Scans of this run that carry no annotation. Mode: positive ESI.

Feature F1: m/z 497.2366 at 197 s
189.0437 12
233.0717 27
251.0800 19
303.1118 15
399.8636 11
413.1658 12
422.1516 11
453.1981 100
454.2020 14
497.2365 81

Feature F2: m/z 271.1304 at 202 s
100.9928 5
189.0428 8
205.0938 7
207.0515 12
232.9302 6
233.0716 20
246.0836 8
247.0726 7
260.9157 7
271.1314 100

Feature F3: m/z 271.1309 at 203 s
139.0514 5
183.0786 5
189.0422 9
205.0904 9
207.0560 8
227.1068 6
233.0734 6
246.0786 8
248.0738 6
271.1314 100

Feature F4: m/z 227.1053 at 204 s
139.0524 10
145.0175 15
161.0657 19
163.0296 8
183.0788 8
184.9702 4
189.0446 12
205.0932 8
207.0565 8
227.1063 100

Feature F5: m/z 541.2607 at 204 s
233.0732 21
251.0788 16
277.0977 20
321.1210 12
347.1359 10
428.8509 11
464.8790 12
497.2284 53
498.2305 14
541.2612 100

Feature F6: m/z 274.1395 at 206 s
193.0661 17
198.9321 16
216.9427 33
234.9526 100
235.9563 9
252.9648 11
257.9700 35
271.1309 20
272.1335 20
274.1380 52

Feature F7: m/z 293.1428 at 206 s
183.0758 8
196.0852 15
213.8782 8
218.1022 9
227.0991 9
233.0683 12
268.0906 17
271.1288 13
277.0974 8
293.1444 100

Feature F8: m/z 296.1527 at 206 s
204.9353 11
214.9205 10
232.9308 23
250.9368 12
257.2492 14
261.9176 19
278.8883 10
293.1517 13
294.1481 36
296.1525 100

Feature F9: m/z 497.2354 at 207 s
189.0422 1
193.9433 1
249.1199 1
271.1287 3
365.1483 1
413.0650 1
453.2183 1
481.1234 1
495.2435 1
497.2381 100

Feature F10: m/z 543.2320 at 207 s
189.0445 9
233.0710 21
251.0823 13
277.0967 21
303.1099 11
446.8631 8
453.2008 7
497.2276 87
498.2291 25
541.2644 100

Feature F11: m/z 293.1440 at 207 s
189.0452 9
218.0931 9
233.0673 7
240.1164 7
249.1199 11
251.0821 10
268.0958 12
269.9220 8
271.1296 10
293.1442 100

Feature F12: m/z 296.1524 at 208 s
164.0735 4
198.0891 4
205.0948 3
214.9177 10
232.9284 8
269.9183 4
277.1007 5
290.0910 3
294.1484 13
296.1536 100

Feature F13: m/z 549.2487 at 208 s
133.0870 28
177.1110 17
221.1395 14
265.1609 11
309.1911 13
353.2158 10
481.2626 100
482.2685 37
503.2445 14
547.3327 54

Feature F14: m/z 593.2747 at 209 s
133.0900 4
226.9951 3
513.4253 3
525.2877 100
526.2911 32
527.2943 11
545.2386 4
547.2675 10
591.3524 5
593.2678 4

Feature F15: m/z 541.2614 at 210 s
233.0652 1
271.1320 2
293.1447 2
410.8403 1
428.8508 1
464.8749 2
480.4781 1
497.2249 1
507.5075 1
541.2640 100

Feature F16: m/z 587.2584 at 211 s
189.0446 9
207.0515 9
233.0727 16
251.0844 9
277.0955 27
303.1172 10
453.2064 8
541.2546 100
542.2581 27
585.2900 79

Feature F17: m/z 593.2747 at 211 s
133.0873 10
177.1120 9
221.1415 9
265.1648 5
309.1884 7
397.2520 7
525.2893 100
526.2921 23
547.2704 22
591.3558 21

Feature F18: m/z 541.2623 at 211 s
293.1445 5
303.1050 3
368.8866 6
392.8343 2
410.8392 2
428.8582 7
446.8672 3
497.2292 6
539.2636 4
541.2629 100

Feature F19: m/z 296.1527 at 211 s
133.0861 2
186.9226 2
207.0549 1
214.9168 1
250.9432 1
263.1125 1
277.0992 1
293.1456 6
294.1476 6
296.1535 100

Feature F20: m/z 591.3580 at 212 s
133.0880 15
177.1149 24
221.1392 20
265.1644 15
525.2876 100
526.2910 29
542.2453 15
543.2719 13
547.2608 19
591.3575 45

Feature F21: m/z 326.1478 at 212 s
145.0162 4
163.0294 4
166.0801 5
189.0480 5
233.0709 13
251.0814 8
267.2725 4
277.0946 7
282.1275 4
304.1358 100

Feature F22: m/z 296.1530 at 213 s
145.0185 1
163.0257 1
175.0597 1
189.0454 2
214.9184 1
232.9290 1
233.0704 2
293.1440 5
294.1462 11
296.1538 100

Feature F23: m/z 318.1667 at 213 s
144.0801 3
155.1014 2
159.0937 4
188.0690 4
205.0979 5
301.1555 3
302.1522 2
315.6586 11
316.1594 5
318.1659 100

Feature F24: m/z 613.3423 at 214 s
613.3424 100

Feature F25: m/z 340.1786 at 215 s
235.2690 2
290.9016 2
310.8954 2
318.1637 3
320.9056 2
322.9089 3
337.1719 2
337.6684 5
338.1713 3
340.1792 100

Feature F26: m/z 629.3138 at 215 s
233.0643 4
251.0838 4
252.0859 4
277.0974 5
365.1496 3
526.2827 3
541.2482 6
585.2769 26
586.2776 6
629.3117 100

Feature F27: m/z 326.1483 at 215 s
144.0808 10
166.0897 13
233.0674 16
251.0827 19
263.9054 16
277.0980 18
281.9196 10
285.2786 13
304.1336 100
305.1420 13

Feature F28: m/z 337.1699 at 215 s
218.0975 11
233.0682 8
258.8962 7
276.9112 16
277.0992 7
294.9210 20
299.9234 7
312.9261 9
315.1625 10
337.1698 100

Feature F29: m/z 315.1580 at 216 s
120.0806 3
159.0920 2
161.0638 4
189.0443 3
196.0860 3
233.0688 5
271.1294 2
277.0969 4
293.1422 5
315.1581 100

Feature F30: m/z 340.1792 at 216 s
133.0837 2
229.1534 1
296.9214 1
314.9225 1
318.1552 1
337.1698 2
337.6711 5
338.1749 3
338.6726 1
340.1794 100

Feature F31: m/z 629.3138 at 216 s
188.0776 1
207.0568 2
277.0923 2
303.8764 2
542.4270 2
555.7262 2
585.2745 2
585.3550 2
586.2792 2
629.3141 100

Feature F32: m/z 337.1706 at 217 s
218.1010 6
233.0686 5
276.9060 7
277.0966 13
294.9168 13
296.9154 5
312.9273 7
315.1548 9
317.9319 6
337.1711 100

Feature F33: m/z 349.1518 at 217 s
145.0183 3
189.0427 4
233.0702 8
251.0808 6
277.0967 11
318.1641 5
321.1244 4
326.1486 100
327.1499 7
349.1500 4

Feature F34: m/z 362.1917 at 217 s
230.9307 2
300.9023 2
318.8924 2
329.8857 3
336.8869 2
341.1737 2
359.6873 4
360.1348 3
360.1843 2
362.1926 100

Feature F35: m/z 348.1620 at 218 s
145.0191 8
189.0459 10
207.0587 10
233.0661 10
251.0846 9
259.0854 8
321.1208 8
326.1483 100
327.1542 11
348.1610 12

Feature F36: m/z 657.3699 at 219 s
657.3706 100

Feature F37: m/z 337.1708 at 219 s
196.0862 6
205.0925 3
233.0701 4
277.0988 4
293.1494 5
294.9193 6
312.9309 3
315.1564 8
321.1252 4
337.1714 100

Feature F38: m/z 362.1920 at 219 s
233.0751 2
300.8890 1
329.8897 1
337.6733 1
340.6682 1
359.1840 2
359.6824 2
360.1861 2
360.6906 1
362.1931 100

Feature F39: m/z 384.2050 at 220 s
133.0877 2
193.0719 2
327.8816 2
362.1927 2
364.9135 2
369.3850 2
381.1848 3
381.7007 3
382.1956 3
384.2055 100

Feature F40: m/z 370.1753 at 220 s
189.0452 14
207.0591 8
233.0711 18
336.8789 8
340.1803 9
348.1618 100
348.6631 43
349.1635 11
354.8895 12
370.1801 35

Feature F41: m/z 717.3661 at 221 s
107.0487 6
562.0324 5
640.8173 6
644.6641 6
660.0184 5
673.3331 5
674.3525 7
692.2788 5
715.7004 5
717.3704 100

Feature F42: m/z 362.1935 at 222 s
124.0793 1
133.0861 1
177.1111 1
359.1847 1
359.6832 3
360.1849 2
360.6877 1
362.1937 100

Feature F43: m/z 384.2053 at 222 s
196.0851 1
313.2129 1
354.8806 1
362.1798 1
364.8945 1
381.2000 2
381.6996 3
382.1992 3
382.6821 1
384.2062 100

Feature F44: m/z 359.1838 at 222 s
144.0767 4
196.0853 5
221.1436 5
233.0694 5
240.1142 6
251.0817 6
262.9161 5
278.0978 4
315.1544 5
359.1831 100

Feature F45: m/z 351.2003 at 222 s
133.0843 22
144.0756 37
166.0914 100
188.1016 90
210.1141 21
251.0840 22
290.8966 23
326.1483 28
349.1831 46
351.1964 44

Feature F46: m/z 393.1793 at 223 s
120.0810 13
145.0158 10
233.0707 27
235.1116 13
251.0847 15
277.0990 16
362.1924 26
370.1743 100
370.6757 62
371.1795 14

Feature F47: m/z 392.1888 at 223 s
120.0834 18
166.0889 25
201.1246 22
229.1197 19
251.0815 10
368.8714 12
370.1738 66
370.6739 26
371.1754 15
392.1913 100

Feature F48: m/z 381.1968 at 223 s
189.0425 4
196.0901 5
218.1016 7
233.0739 8
240.1124 5
277.0987 5
331.2159 4
359.1819 4
365.1505 5
381.1960 100

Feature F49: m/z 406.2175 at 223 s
120.0787 3
259.0836 3
277.1198 3
302.8603 3
316.9556 3
358.1275 3
382.1548 4
403.2112 8
403.7131 3
406.2182 100

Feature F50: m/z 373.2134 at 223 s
133.0868 37
144.0785 42
166.0905 100
177.1129 34
188.1037 81
210.1193 40
232.1339 33
348.1631 34
354.8854 32
373.2113 66

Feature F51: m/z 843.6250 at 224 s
120.0820 3
159.0926 5
325.8254 3
747.6718 3
832.3756 4
832.8552 4
833.3559 4
836.6398 4
837.3547 4
843.6274 100

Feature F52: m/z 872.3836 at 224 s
159.0902 5
843.1393 6
843.6315 10
844.1209 9
860.8932 7
865.3856 7
869.8643 8
870.6118 12
870.8702 12
872.3841 100

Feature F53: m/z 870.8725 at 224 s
120.0799 60
159.0895 64
843.3696 93
843.6238 100
843.8780 79
844.1197 71
849.6154 58
865.3687 78
867.6248 77
870.8804 84

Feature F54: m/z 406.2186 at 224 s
175.0463 1
249.1216 1
263.1023 1
282.9109 1
395.7277 1
403.2092 4
403.7115 6
404.2135 2
404.7160 1
406.2186 100

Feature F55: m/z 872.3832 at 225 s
827.6230 6
829.3485 7
843.1169 7
843.3754 11
844.1234 7
844.6064 6
859.3732 9
865.3680 7
870.8710 8
872.3813 100

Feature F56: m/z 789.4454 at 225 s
580.9715 1
615.5817 1
667.2565 1
693.7775 1
712.0811 1
720.5224 1
730.6683 1
768.2414 1
775.4847 1
789.4454 100

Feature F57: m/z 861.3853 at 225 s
159.0867 16
498.2850 13
777.9122 13
818.2809 13
833.6264 13
855.9081 16
856.8759 21
857.1234 17
858.9175 14
861.3754 100

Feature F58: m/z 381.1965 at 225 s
133.0893 13
155.0981 16
221.1398 13
251.0777 21
262.1304 15
313.2022 16
331.2217 13
337.0994 15
355.9032 14
381.1978 100

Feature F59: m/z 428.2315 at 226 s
320.8977 1
332.8566 2
336.8904 1
344.8366 1
350.2940 1
357.8711 2
425.2208 4
425.7235 4
426.2270 2
428.2306 100

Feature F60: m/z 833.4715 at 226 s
502.2880 2
577.0855 2
604.9455 2
673.4808 2
750.6616 2
831.6739 2
833.4714 100

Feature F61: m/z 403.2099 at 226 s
133.0867 17
177.1132 23
199.1284 15
221.1380 18
277.0966 14
303.1129 13
321.1262 12
381.1960 31
382.1468 16
403.2087 100

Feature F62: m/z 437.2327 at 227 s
188.1039 13
189.0426 20
210.1178 11
360.8675 11
378.8784 17
406.2134 22
414.2007 60
414.7000 32
434.2161 12
437.2356 100

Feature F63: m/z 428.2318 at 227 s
243.1556 1
264.0918 1
362.3591 1
370.8424 1
389.1738 1
403.7089 1
425.2234 2
425.7223 6
426.2207 2
428.2317 100

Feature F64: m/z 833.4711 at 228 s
195.0581 4
343.2545 4
516.7741 4
565.4883 4
637.2524 4
662.6430 4
664.6907 4
736.9608 4
798.6042 4
833.4711 100

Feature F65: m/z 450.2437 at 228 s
354.7975 2
394.7804 3
414.8541 3
428.2343 3
439.2618 3
447.2364 5
447.7419 10
448.2407 3
448.7345 4
450.2441 100

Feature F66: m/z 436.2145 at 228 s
133.0873 40
144.0785 43
188.1031 69
254.1410 42
338.8854 41
396.8885 44
414.1949 100
414.8934 58
416.8553 59
436.2190 62

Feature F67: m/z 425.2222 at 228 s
177.1113 28
196.0899 31
346.8822 29
368.8782 33
382.0887 30
392.3699 33
403.2067 57
404.9966 33
417.2379 31
425.2237 100

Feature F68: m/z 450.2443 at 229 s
177.1125 2
341.2380 2
359.2581 2
414.8593 3
417.8708 2
432.8694 2
447.2351 4
447.5326 3
447.7346 3
450.2450 100

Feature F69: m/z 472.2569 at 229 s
392.8277 5
412.8629 5
428.8413 5
444.8315 4
446.8569 5
449.1706 4
450.2418 4
469.2475 4
469.7475 7
472.2590 100

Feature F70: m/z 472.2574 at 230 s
201.1253 3
394.8588 3
404.8387 2
428.8418 4
429.8372 3
447.7467 3
469.2475 3
469.7497 4
470.2480 3
472.2572 100

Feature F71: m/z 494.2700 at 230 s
201.1260 6
351.3745 7
368.8933 8
383.8527 5
414.9017 5
437.4838 6
446.8466 6
491.2555 5
492.2675 6
494.2693 100

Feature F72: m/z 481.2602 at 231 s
166.0880 13
188.1065 9
210.1147 8
254.1336 9
322.1638 6
405.8734 9
441.2479 8
458.2220 8
459.2281 17
481.2607 100

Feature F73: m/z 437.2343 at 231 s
144.9901 10
314.3871 10
360.8618 13
378.8731 10
378.9475 10
379.8617 10
396.8796 12
414.1939 10
414.8956 25
437.2338 100

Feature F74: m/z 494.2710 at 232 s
159.0937 2
177.1105 2
320.8966 3
342.8642 2
350.8743 2
396.8165 2
491.2557 3
491.7636 4
492.2574 3
494.2698 100

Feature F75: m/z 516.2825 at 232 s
133.0899 5
411.8167 5
411.9297 5
432.8253 6
437.3301 5
450.7986 6
462.7714 5
500.1916 5
513.7719 7
516.2842 100

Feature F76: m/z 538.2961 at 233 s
464.8743 4
498.4925 5
499.0055 3
507.4863 4
510.8427 3
529.9501 3
534.7909 3
535.7865 6
536.3053 3
538.2982 100

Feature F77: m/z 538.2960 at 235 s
350.8705 3
428.8504 5
454.8189 2
498.4960 2
507.4914 6
509.9994 3
513.7724 3
535.2927 5
535.8025 3
538.2954 100

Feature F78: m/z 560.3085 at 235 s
361.8824 3
453.2552 2
455.4468 2
458.0436 3
501.0149 3
508.7856 3
515.1030 2
519.2955 2
557.3141 3
560.3102 100

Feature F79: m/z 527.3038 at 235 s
144.0766 10
177.1190 9
210.1197 11
232.1267 12
254.1486 8
396.8591 8
474.8403 15
510.8427 9
525.2874 100
527.2992 15

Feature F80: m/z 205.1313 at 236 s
97.9937 5
136.9574 6
142.9881 5
151.9368 6
166.9597 6
175.9518 9
178.1227 21
183.0019 5
184.9706 9
205.1316 100

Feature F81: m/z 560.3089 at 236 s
133.0875 2
265.1592 2
348.1536 2
361.1977 2
388.8834 2
461.4928 2
511.1203 2
557.2987 2
557.8128 4
560.3092 100

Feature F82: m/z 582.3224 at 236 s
155.0979 3
229.1584 3
372.8398 3
405.1084 3
411.8406 3
524.2145 3
532.7957 3
535.7744 3
579.8176 4
582.3229 100

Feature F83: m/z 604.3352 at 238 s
221.1122 5
457.8641 2
560.5661 2
562.1210 2
564.7692 4
568.7460 2
597.5385 3
600.7073 2
601.3365 9
604.3336 100

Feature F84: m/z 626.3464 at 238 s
134.0827 3
237.1062 4
239.0926 5
241.1017 3
449.9582 3
460.2374 3
505.4171 3
580.2668 3
623.8323 4
626.3485 100

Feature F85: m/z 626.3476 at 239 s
113.0669 4
221.1352 4
239.0927 4
409.1080 3
519.7252 3
535.4379 3
571.8566 4
574.4227 3
623.3581 3
626.3480 100

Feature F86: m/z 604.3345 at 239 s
221.1092 8
387.1242 12
388.1361 11
466.2939 9
544.2772 8
548.5306 8
600.5436 10
601.5445 10
601.8325 10
604.3336 100

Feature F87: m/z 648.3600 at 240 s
309.2038 3
388.7184 3
527.7838 5
545.7721 3
611.7780 3
627.8586 3
645.8549 4
645.9095 2
646.3815 3
648.3603 100

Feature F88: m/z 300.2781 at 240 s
140.1427 11
194.9106 4
209.1504 4
212.9178 6
230.9276 6
235.1681 6
257.2422 5
258.2456 5
290.9057 4
300.2787 100

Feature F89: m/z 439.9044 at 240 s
102.0687 10
188.1051 13
350.8820 10
351.8962 11
396.8775 15
425.8444 11
437.2349 22
437.8965 35
438.2391 28
439.9050 100

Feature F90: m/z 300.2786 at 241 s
140.1439 11
194.9126 8
209.1571 5
234.1302 5
235.1668 8
242.9138 4
257.2466 7
263.7359 5
269.9182 7
300.2789 100

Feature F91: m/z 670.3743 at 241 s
133.0824 3
486.8102 3
564.4248 3
601.4003 3
621.0710 3
667.3763 4
667.8790 3
668.3165 3
668.3874 3
670.3768 100

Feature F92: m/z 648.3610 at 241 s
133.0876 6
177.1206 12
243.1432 6
309.1762 6
331.2000 7
460.8225 6
490.2915 6
567.4526 7
586.3817 6
648.3611 100

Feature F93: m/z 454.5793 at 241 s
133.0844 38
144.0734 40
321.1260 33
335.9471 30
367.1331 41
380.8678 32
383.8566 30
394.8516 35
437.9005 38
452.9084 100

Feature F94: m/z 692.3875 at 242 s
166.0662 4
173.1272 4
523.7731 3
546.5117 4
601.5905 3
662.8975 4
689.4243 3
689.8777 4
690.3685 6
692.3853 100

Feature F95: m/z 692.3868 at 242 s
133.0914 5
144.0792 3
186.1250 3
323.1820 3
386.6827 3
492.7827 4
567.7606 3
652.3026 3
689.3826 3
692.3873 100

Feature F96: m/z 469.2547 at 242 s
103.0578 11
133.0835 14
377.2964 11
388.8995 12
394.2235 10
428.8484 11
451.2124 11
466.2387 10
467.2550 37
469.2538 100

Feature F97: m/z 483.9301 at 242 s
283.8987 7
368.8856 7
410.8462 10
428.8465 19
446.8579 11
464.8704 19
481.2614 25
481.9247 39
482.2603 33
483.9313 100

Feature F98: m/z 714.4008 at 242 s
532.6032 4
532.7914 4
624.8931 5
648.7145 4
681.2507 4
682.5334 4
688.6888 4
693.0162 4
711.3873 8
714.4007 100

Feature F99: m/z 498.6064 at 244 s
133.0851 11
233.0715 10
240.1139 10
277.0923 9
412.8424 9
460.2204 9
481.2651 8
496.6001 49
496.9297 21
498.6067 100

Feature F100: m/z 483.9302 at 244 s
102.0668 21
133.0869 25
177.1154 21
188.1024 29
428.8550 28
446.8645 29
481.2612 100
481.9232 42
482.2593 45
483.9298 83

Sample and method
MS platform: maXis
Clinical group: chronic periodontitis
Method: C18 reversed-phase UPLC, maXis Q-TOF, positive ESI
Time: month 3 (visit 3)
Data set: Periodontitis
Keywords: periodontitis
Repository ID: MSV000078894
